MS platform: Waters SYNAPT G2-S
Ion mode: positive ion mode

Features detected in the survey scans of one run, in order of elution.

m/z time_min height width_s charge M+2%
740.668 14.41 2.1e2 16 - -
814.638 14.41 1.9e2 8 - -
834.741 14.43 5.1e2 18 1 -
326.376 14.43 3.7e2 12 - -
809.729 14.43 3.5e2 16 - -
787.613 14.43 2.8e2 12 - -
304.058 14.43 2.4e2 28 - -
818.712 14.43 2.4e2 18 - -
637.294 14.43 2.0e2 15 - -
829.657 14.45 5.7e2 22 - -
843.670 14.45 5.4e2 17 1 -
542.561 14.45 3.7e2 16 - -
577.118 14.45 3.6e2 28 - -
705.126 14.45 3.6e2 6 - -
530.524 14.45 3.0e2 10 - -
572.596 14.45 2.7e2 6 - -
267.995 14.45 2.2e2 35 - -
416.031 14.46 6.1e2 35 - -
324.983 14.46 4.5e2 34 - -
537.479 14.46 4.0e2 15 - -
768.695 14.46 3.7e2 8 1 -
794.701 14.46 2.8e2 14 - -
308.022 14.46 2.6e2 11 - -
549.483 14.46 2.5e2 14 - -
781.702 14.46 2.4e2 16 - -
371.063 14.46 2.4e2 15 - -
847.747 14.46 2.3e2 17 - -
794.723 14.46 2.2e2 9 - -
835.748 14.48 4.3e2 14 - -
327.961 14.48 3.4e2 23 - -
223.060 14.48 3.1e2 33 - -
551.496 14.48 3.0e2 33 - -
827.699 14.48 2.6e2 16 - -
830.709 14.48 2.2e2 4 - -
505.103 14.48 2.0e2 9 - -
342.013 14.50 5.4e2 45 - -
841.659 14.50 5.1e2 9 - -
824.767 14.50 3.9e2 8 - -
783.713 14.50 3.7e2 12 - -
797.721 14.50 3.0e2 9 - -
832.730 14.50 2.8e2 18 - -
290.011 14.50 2.3e2 20 - -
845.686 14.51 5.5e2 30 - -
846.743 14.51 4.7e2 18 - -
803.640 14.51 4.5e2 21 - -
691.588 14.51 3.6e2 33 - -
615.172 14.51 2.8e2 70 - -
217.104 14.51 1.9e2 10 - -
357.063 14.54 6.5e2 30 - -
836.757 14.54 5.6e2 16 1 -
831.674 14.54 5.2e2 25 1 -
838.776 14.54 4.6e2 27 1 -
821.731 14.54 3.7e2 7 - -
402.403 14.54 3.5e2 32 - -
830.664 14.54 2.5e2 23 - -
413.260 14.54 2.3e2 4 - -
710.198 14.54 2.3e2 13 - -
637.297 14.54 2.3e2 7 - -
797.731 14.56 4.3e2 20 - -
537.482 14.56 3.0e2 16 - -
668.609 14.56 2.7e2 23 - -
600.460 14.56 2.4e2 18 - -
688.203 14.58 6.5e2 7 - -
849.761 14.58 4.6e2 22 - -
834.751 14.58 4.2e2 14 - -
846.692 14.58 3.1e2 22 - -
359.118 14.58 2.6e2 7 - -
692.596 14.58 2.3e2 25 - -
731.621 14.58 2.0e2 13 - -
269.302 14.59 3.5e2 12 - -
811.747 14.59 3.4e2 17 - -
838.761 14.59 3.3e2 10 - -
818.658 14.59 2.9e2 36 - -
696.643 14.59 2.3e2 28 - -
182.079 14.59 2.0e2 27 - -
666.576 14.61 5.1e2 28 - -
343.011 14.61 4.6e2 16 - -
839.788 14.61 2.7e2 14 - -
603.528 14.61 2.1e2 20 - -
828.703 14.61 1.9e2 17 - -
389.394 14.63 2.5e2 11 - -
563.497 14.63 2.5e2 18 - -
505.094 14.63 1.9e2 13 - -
843.674 14.65 5.7e2 14 - -
824.757 14.65 5.4e2 38 1 -
833.677 14.65 2.6e2 15 - -
659.473 14.65 2.2e2 23 - -
112.894 14.65 2.1e2 20 - -
132.101 14.65 2.0e2 17 - -
327.378 14.65 2.0e2 17 - -
651.558 14.66 3.0e2 16 - -
248.056 14.66 2.7e2 10 - -
526.425 14.66 2.3e2 6 - -
127.074 14.66 1.9e2 19 - -
824.773 14.68 3.1e2 15 - -
371.060 14.70 2.2e2 28 - -
327.966 14.70 2.0e2 12 - -
431.078 14.70 1.9e2 17 - -
663.445 14.71 2.1e2 37 - -
637.457 14.71 2.0e2 13 - -
542.562 14.73 2.2e2 10 - -
846.699 14.75 2.8e2 12 - -
836.767 14.75 2.7e2 6 - -
294.169 14.75 2.1e2 8 - -
280.094 14.75 2.0e2 11 - -
781.149 14.77 3.1e2 12 - -
223.061 14.77 2.5e2 23 - -
424.194 14.78 2.6e2 17 - -
176.874 14.78 2.0e2 39 - -
689.190 14.81 6.1e2 38 - -
505.103 14.81 2.5e2 25 - -
199.178 14.81 2.4e2 10 - -
386.120 14.81 2.1e2 9 - -
310.199 14.83 3.2e2 67 - -
242.282 14.83 2.7e2 21 - -
139.121 14.83 1.9e2 16 - -
837.219 14.85 4.8e2 10 - -
376.352 14.85 3.9e2 9 - -
706.126 14.85 3.8e2 14 - -
843.679 14.85 3.4e2 7 - -
782.145 14.86 3.1e2 8 - -
702.524 14.86 2.7e2 9 - -
429.234 14.86 2.4e2 14 - -
440.169 14.86 2.1e2 31 - -
350.106 14.86 2.1e2 12 - -
173.077 14.86 2.0e2 33 - -
836.240 14.88 5.3e2 12 - -
706.124 14.90 4.2e2 30 - -
539.155 14.90 3.9e2 30 - -
275.102 14.90 3.4e2 32 - -
333.047 14.90 2.8e2 16 - -
780.141 14.91 6.2e2 15 - -
209.151 14.91 3.7e2 26 - -
332.352 14.91 3.4e2 21 - -
240.228 14.91 3.2e2 11 - -
360.382 14.91 2.6e2 6 - -
658.506 14.91 2.0e2 19 - -
402.096 14.93 3.2e2 5 - -
838.228 14.93 2.8e2 11 - -
430.435 14.93 2.7e2 11 - -
838.773 14.93 2.5e2 25 - -
133.084 14.93 2.2e2 39 - -
363.368 14.97 4.0e2 8 - -
810.749 14.97 2.8e2 14 - -
214.250 14.97 2.0e2 19 - -
389.391 14.98 4.0e2 27 - -
366.405 15.00 4.2e2 14 - -
764.208 15.00 3.2e2 35 - -
194.077 15.00 2.6e2 97 - -
180.099 15.00 2.0e2 14 - -
724.327 15.00 2.0e2 8 - -
401.211 15.02 6.6e2 83 - -
474.458 15.02 3.3e2 17 - -
578.657 15.02 3.1e2 24 - -
764.215 15.02 3.0e2 12 - -
801.232 15.02 2.9e2 10 - -
512.413 15.02 2.5e2 10 - -
519.131 15.03 3.8e2 31 - -
681.569 15.03 3.5e2 40 - -
417.032 15.03 2.8e2 7 - -
799.250 15.03 2.8e2 15 - -
710.195 15.03 2.7e2 17 - -
502.491 15.03 2.6e2 19 - -
637.959 15.03 2.3e2 27 - -
664.448 15.03 2.1e2 11 - -
843.678 15.03 1.9e2 18 - -
520.133 15.05 3.1e2 7 - -
373.181 15.05 2.3e2 49 - -
312.150 15.05 2.2e2 13 - -
230.138 15.05 2.1e2 13 - -
783.135 15.05 2.0e2 8 - -
269.300 15.08 6.6e2 23 - -
418.238 15.08 3.8e2 24 - -
488.504 15.08 3.5e2 35 - -
335.338 15.08 3.0e2 42 - -
174.088 15.08 2.1e2 8 - -
306.303 15.10 4.7e2 12 - -
615.445 15.10 3.0e2 16 - -
391.203 15.10 2.5e2 16 - -
286.308 15.10 2.2e2 40 - -
502.489 15.11 3.9e2 19 - -
539.160 15.11 3.5e2 12 - -
209.163 15.11 2.9e2 49 - -
242.279 15.11 2.4e2 8 - -
331.056 15.11 2.3e2 23 - -
845.693 15.11 2.2e2 21 - -
623.294 15.11 2.0e2 11 - -
297.142 15.13 3.9e2 23 - -
614.476 15.13 2.7e2 31 - -
374.373 15.13 2.0e2 20 - -
540.156 15.13 1.9e2 28 - -
133.062 15.15 4.8e2 16 - -
402.093 15.15 4.2e2 20 - -
638.295 15.15 4.0e2 5 - -
171.147 15.15 4.0e2 16 - -
505.095 15.15 2.9e2 10 - -
472.450 15.15 2.1e2 12 - -
361.134 15.15 2.0e2 9 - -
543.562 15.15 2.0e2 12 - -
327.375 15.17 2.5e2 14 - -
529.511 15.17 2.5e2 56 - -
377.358 15.17 2.3e2 9 - -
359.120 15.17 2.2e2 13 - -
651.135 15.17 2.1e2 15 - -
258.275 15.18 4.9e2 21 - -
354.281 15.18 2.3e2 21 - -
310.195 15.18 2.2e2 16 - -
304.059 15.18 2.0e2 8 - -
487.151 15.18 1.9e2 21 - -
266.996 15.20 5.8e2 33 - -
578.651 15.20 4.6e2 30 - -
124.086 15.20 3.8e2 14 - -
332.303 15.20 3.2e2 15 - -
345.150 15.20 2.8e2 27 - -
360.333 15.20 2.7e2 7 - -
401.113 15.20 2.3e2 4 - -
239.147 15.20 2.0e2 10 - -
392.241 15.22 4.0e2 37 - -
780.151 15.22 2.8e2 10 - -
703.495 15.22 2.5e2 16 - -
327.962 15.22 2.4e2 18 - -
639.271 15.22 2.0e2 17 - -
199.178 15.22 1.9e2 23 - -
637.297 15.23 4.1e2 7 - -
283.048 15.23 2.7e2 10 - -
343.012 15.23 2.3e2 11 - -
322.344 15.23 2.3e2 18 - -
154.084 15.25 2.6e2 12 - -
689.178 15.25 2.6e2 13 - -
346.306 15.25 2.3e2 6 - -
702.527 15.25 2.3e2 24 - -
528.505 15.27 6.6e2 28 - -
355.364 15.27 2.4e2 39 - -
395.163 15.27 2.1e2 28 - -
331.060 15.27 1.9e2 6 - -
542.557 15.29 3.5e2 12 - -
312.152 15.29 3.2e2 10 - -
386.118 15.29 1.9e2 15 - -
460.472 15.30 6.1e2 76 - -
522.595 15.30 3.8e2 8 - -
577.119 15.30 2.9e2 27 - -
343.988 15.30 2.8e2 13 - -
346.343 15.30 2.7e2 26 - -
542.563 15.30 2.4e2 11 - -
824.755 15.30 2.4e2 9 - -
802.232 15.30 2.3e2 23 - -
328.959 15.30 2.2e2 9 - -
371.062 15.30 2.0e2 30 - -
352.122 15.30 2.0e2 14 - -
280.093 15.32 2.4e2 15 - -
600.460 15.32 2.0e2 35 - -
504.102 15.35 3.6e2 15 - -
689.195 15.37 4.5e2 13 - -
666.577 15.37 4.0e2 17 - -
226.103 15.37 3.1e2 23 - -
230.137 15.37 2.4e2 23 - -
363.304 15.37 2.3e2 22 - -
632.106 15.37 2.0e2 12 - -
500.474 15.38 4.0e2 3 - -
376.356 15.38 2.7e2 12 - -
429.234 15.38 2.6e2 20 - -
288.084 15.38 2.4e2 8 - -
614.164 15.40 3.6e2 9 - -
217.102 15.40 3.4e2 63 - -
160.899 15.40 2.0e2 12 - -
231.064 15.42 2.4e2 23 - -
846.693 15.42 2.0e2 16 - -
800.230 15.43 3.4e2 10 - -
474.460 15.43 3.3e2 14 - -
332.931 15.43 2.6e2 12 - -
468.381 15.43 2.2e2 7 - -
195.183 15.43 2.1e2 15 - -
289.069 15.43 2.0e2 8 - -
209.170 15.45 5.4e2 9 - -
149.024 15.45 4.9e2 6 - -
424.197 15.45 3.6e2 29 - -
242.281 15.45 2.7e2 11 - -
690.190 15.45 2.5e2 27 - -
402.089 15.45 2.0e2 8 - -
417.033 15.47 3.3e2 7 - -
691.584 15.47 2.7e2 12 - -
332.355 15.47 2.4e2 5 - -
332.987 15.49 2.8e2 9 - -
764.205 15.49 2.8e2 18 - -
552.633 15.49 2.6e2 5 - -
490.050 15.49 2.0e2 5 - -
352.125 15.50 2.8e2 7 - -
373.181 15.50 2.5e2 18 - -
593.434 15.50 2.3e2 30 - -
371.097 15.50 2.1e2 11 - -
782.144 15.52 2.9e2 13 - -
357.011 15.52 2.0e2 11 - -
394.436 15.54 4.0e2 5 - -
505.101 15.54 3.0e2 11 - -
343.011 15.54 2.9e2 17 - -
440.171 15.54 2.6e2 34 - -
637.459 15.54 2.6e2 17 - -
391.203 15.54 2.0e2 11 - -
691.591 15.55 3.6e2 7 - -
199.178 15.55 3.1e2 25 - -
332.947 15.55 2.5e2 10 - -
360.331 15.55 2.0e2 15 - -
308.022 15.57 2.3e2 33 - -
310.193 15.59 2.3e2 7 - -
651.134 15.59 2.2e2 23 - -
125.070 15.59 2.0e2 19 - -
689.194 15.62 6.2e2 9 - -
327.378 15.62 2.9e2 9 - -
214.250 15.62 2.9e2 51 - -
837.238 15.63 3.2e2 8 - -
368.424 15.65 3.1e2 7 - -
764.213 15.67 3.9e2 10 - -
523.593 15.67 3.4e2 6 - -
174.088 15.67 2.2e2 15 - -
332.980 15.67 1.9e2 14 - -
306.302 15.69 3.8e2 16 - -
681.483 15.69 3.4e2 6 - -
315.084 15.69 2.7e2 12 - -
801.248 15.69 2.1e2 10 - -
703.499 15.69 2.0e2 28 - -
659.472 15.70 3.3e2 31 2 -
542.556 15.70 2.4e2 6 - -
614.476 15.70 2.2e2 60 - -
665.582 15.70 2.2e2 6 - -
132.101 15.70 1.9e2 27 - -
838.224 15.72 3.2e2 13 - -
332.350 15.72 2.1e2 9 - -
148.085 15.72 2.0e2 40 - -
366.405 15.74 4.7e2 5 - -
348.321 15.74 3.8e2 28 - -
430.436 15.74 3.0e2 19 - -
530.527 15.74 2.4e2 8 - -
403.102 15.74 2.1e2 30 - -
764.208 15.75 2.3e2 12 - -
111.090 15.75 2.2e2 16 - -
374.371 15.75 2.0e2 6 - -
430.085 15.77 3.6e2 40 - -
489.045 15.79 2.5e2 8 - -
690.194 15.79 2.4e2 6 - -
327.374 15.79 2.2e2 8 - -
182.080 15.81 3.9e2 4 - -
368.419 15.81 3.9e2 7 - -
578.119 15.81 2.6e2 6 - -
663.447 15.81 2.3e2 30 - -
240.230 15.82 3.9e2 9 - -
391.203 15.82 1.9e2 11 - -
664.447 15.84 2.2e2 24 - -
502.491 15.86 3.4e2 13 - -
332.354 15.86 3.2e2 8 - -
531.525 15.86 2.8e2 14 - -
376.353 15.89 3.6e2 55 - -
633.103 15.89 2.9e2 9 - -
253.223 15.89 2.4e2 35 - -
331.057 15.89 2.3e2 45 - -
837.237 15.90 3.8e2 6 - -
799.245 15.90 3.0e2 7 - -
213.111 15.90 2.3e2 35 - -
512.409 15.90 2.0e2 37 - -
265.112 15.92 5.0e2 11 - -
335.336 15.92 4.6e2 40 - -
312.358 15.92 3.2e2 21 - -
339.369 15.92 2.6e2 13 - -
195.183 15.92 2.0e2 19 - -
801.237 15.94 5.2e2 17 - -
639.268 15.94 2.5e2 23 - -
240.228 15.94 2.4e2 7 - -
173.078 15.94 2.4e2 31 - -
247.037 15.94 2.2e2 38 - -
333.047 15.94 1.9e2 10 - -
150.111 15.95 5.8e2 58 - -
781.147 15.95 5.0e2 13 - -
174.088 15.95 2.1e2 21 - -
310.195 15.95 1.9e2 14 - -
258.276 15.97 5.3e2 38 - -
221.082 15.97 4.2e2 40 - -
310.199 15.97 2.9e2 5 - -
139.121 15.97 2.5e2 37 - -
275.100 15.97 2.0e2 13 - -
192.136 15.97 2.0e2 20 - -
473.127 15.97 2.0e2 11 - -
335.340 15.99 4.8e2 14 - -
315.082 15.99 2.7e2 7 - -
570.451 15.99 2.6e2 11 - -
373.183 15.99 2.5e2 25 - -
803.235 15.99 2.5e2 7 - -
747.522 15.99 2.4e2 8 - -
360.383 15.99 2.3e2 30 - -
154.085 15.99 2.2e2 10 - -
231.062 16.01 2.9e2 9 - -
400.982 16.01 2.6e2 20 - -
291.990 16.01 2.5e2 31 - -
822.733 16.01 2.2e2 7 - -
333.052 16.01 1.9e2 13 - -
502.487 16.02 2.5e2 13 - -
152.055 16.02 2.0e2 6 - -
277.100 16.04 2.6e2 4 - -
504.095 16.04 2.2e2 10 - -
578.655 16.06 2.7e2 13 - -
658.502 16.06 2.4e2 48 - -
615.172 16.07 3.8e2 13 - -
